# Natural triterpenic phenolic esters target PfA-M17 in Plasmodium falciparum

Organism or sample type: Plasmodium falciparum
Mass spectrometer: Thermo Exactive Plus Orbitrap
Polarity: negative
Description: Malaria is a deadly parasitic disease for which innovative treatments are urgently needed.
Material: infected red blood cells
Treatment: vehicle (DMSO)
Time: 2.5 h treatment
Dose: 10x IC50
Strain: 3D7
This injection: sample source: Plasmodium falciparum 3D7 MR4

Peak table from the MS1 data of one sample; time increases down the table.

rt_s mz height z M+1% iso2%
802 219.086 8.4e5 - - -
802 230.139 4.4e5 - - -
803 191.087 6.4e5 - - -
804 231.061 1.6e6 1 7 -
804 245.077 1.0e6 1 10 -
804 129.019 3.2e6 1 5 -
804 188.056 1.5e6 1 7 -
805 157.086 6.5e5 - - -
805 228.159 7.8e5 - - -
806 288.180 1.1e6 1 19 -
806 191.095 7.5e5 - - -
806 187.097 1.5e6 1 10 -
806 190.054 8.7e5 - - -
806 163.024 4.4e5 - - -
806 144.074 4.3e5 - - -
806 266.211 4.1e5 1 26 -
807 272.222 6.7e5 1 17 -
807 143.034 6.0e5 - - -
808 254.211 3.8e5 - - -
808 273.094 5.8e5 1 14 -
809 145.013 3.9e6 - - -
809 290.196 7.7e5 1 16 -
809 274.165 3.6e6 - - -
809 131.071 1.5e6 1 6 -
809 316.211 1.1e6 1 18 -
809 161.045 9.2e5 - - -
809 191.088 9.2e5 1 10 -
809 221.065 4.8e5 - - -
809 212.165 3.9e5 - - -
809 144.102 3.8e5 - - -
810 191.087 9.3e5 1 10 -
810 187.060 3.9e5 - - -
810 314.232 7.5e5 1 18 -
810 376.134 5.0e5 1 16 -
811 528.265 2.2e6 1 24 5
811 297.217 6.3e5 - - -
811 166.995 5.9e5 - - -
811 185.081 5.5e5 - - -
812 345.274 5.9e5 1 21 -
812 341.243 9.1e5 1 21 -
812 251.050 6.9e5 - - -
812 341.316 6.2e5 1 24 -
812 223.019 5.3e5 - - -
813 243.122 6.2e5 - - -
813 401.336 1.0e6 1 27 -
813 369.274 7.7e5 1 21 -
813 357.274 3.9e5 - - -
814 197.078 2.7e6 1 10 -
814 286.165 8.6e5 1 15 -
814 158.081 8.1e5 - - -
814 279.081 4.0e5 - - -
814 210.149 1.4e6 1 13 -
814 275.168 5.1e5 - - -
815 219.086 7.6e5 - - -
815 332.206 6.4e5 - - -
815 317.195 6.1e5 - - -
815 229.056 3.9e5 - - -
816 145.050 2.3e6 1 6 -
816 289.164 2.2e6 - - -
816 292.175 7.0e5 1 15 -
816 245.077 6.1e5 - - -
816 604.067 5.7e5 - - -
816 152.985 4.2e5 - - -
816 587.027 6.1e5 1 16 -
817 201.024 4.9e5 1 12 -
817 217.002 7.2e5 - - -
817 275.149 4.8e5 - - -
818 245.033 4.8e5 - - -
819 606.072 3.0e6 1 18 5
819 199.006 8.6e5 1 8 -
820 218.139 3.4e6 - - -
820 275.016 2.7e6 - - -
820 155.071 1.1e6 1 9 -
820 302.196 1.0e6 - - -
820 142.087 9.0e5 - - -
820 320.206 5.3e5 - - -
820 127.076 4.6e5 - - -
820 272.149 4.1e5 - - -
820 402.009 3.9e5 - - -
820 274.165 3.3e6 - - -
820 260.149 1.6e6 1 13 -
820 182.118 4.8e5 1 14 -
821 163.024 1.0e6 - - -
821 212.128 9.2e5 1 13 -
821 172.133 6.3e5 1 10 -
821 196.938 1.9e6 - - -
821 149.008 1.5e6 - - -
821 136.076 7.9e5 - - -
821 256.959 5.4e5 - - -
821 275.087 5.0e5 - - -
821 175.023 4.4e5 - - -
822 372.901 1.4e6 - - -
822 200.952 9.4e5 - - -
822 125.060 3.6e5 - - -
823 176.959 4.1e6 - - -
823 248.973 1.5e6 1 4 -
823 548.864 1.2e6 - - -
823 268.131 1.1e6 1 10 32
823 205.034 1.1e6 - - -
823 280.131 6.7e5 1 15 29
